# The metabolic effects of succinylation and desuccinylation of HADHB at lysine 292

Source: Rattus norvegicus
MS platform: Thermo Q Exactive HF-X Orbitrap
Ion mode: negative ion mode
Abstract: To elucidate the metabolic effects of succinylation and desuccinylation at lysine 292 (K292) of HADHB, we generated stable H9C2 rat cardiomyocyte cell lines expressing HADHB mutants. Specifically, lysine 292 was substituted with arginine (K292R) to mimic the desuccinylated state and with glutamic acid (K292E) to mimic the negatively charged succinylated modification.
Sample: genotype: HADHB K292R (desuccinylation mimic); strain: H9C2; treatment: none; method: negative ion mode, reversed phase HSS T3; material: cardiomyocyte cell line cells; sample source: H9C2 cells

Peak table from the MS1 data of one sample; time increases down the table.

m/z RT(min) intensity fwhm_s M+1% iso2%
620.2955 7.05 1.5e6 4 - -
133.0130 7.05 1.5e6 16 - -
259.1912 7.05 1.3e6 4 - -
509.0191 7.05 1.2e6 32 - -
138.8889 7.05 1.0e6 9 - -
99.0077 7.05 9.6e5 30 - -
334.2045 7.05 9.5e5 9 - -
299.0944 7.05 9.4e5 3 - -
155.8647 7.05 7.8e5 15 - -
287.2222 7.05 7.8e5 12 - -
188.9508 7.05 7.6e5 25 - -
599.0724 7.05 6.6e5 28 - -
114.9482 7.05 6.4e5 8 - -
130.9914 7.05 5.7e5 11 - -
659.0388 7.05 5.7e5 6 - -
85.0032 7.05 5.6e5 15 - -
431.0945 7.05 5.2e5 9 - -
148.9924 7.06 4.1e6 16 - -
432.2774 7.06 3.1e6 8 27 -
129.0184 7.06 2.9e6 27 - -
160.9364 7.06 2.2e6 12 - -
115.0025 7.06 2.0e6 17 - -
407.2565 7.06 1.5e6 13 - -
316.9352 7.06 1.4e6 10 - -
153.8677 7.06 1.2e6 19 - -
357.0772 7.06 1.2e6 11 - -
139.9436 7.06 1.1e6 13 - -
311.2002 7.06 9.5e5 3 - -
179.0341 7.06 9.3e5 27 - -
136.9635 7.06 9.0e5 22 - -
109.9819 7.06 8.5e5 12 - -
444.3137 7.06 7.1e5 11 - -
339.2530 7.06 6.8e5 10 - -
317.0884 7.06 6.1e5 6 - -
211.0798 7.06 5.7e5 5 - -
275.1690 7.07 5.1e6 10 18 -
137.8909 7.07 4.6e6 11 - -
372.3026 7.07 3.5e6 6 30 32
94.9797 7.07 2.6e6 15 - -
99.9246 7.07 2.6e6 18 - -
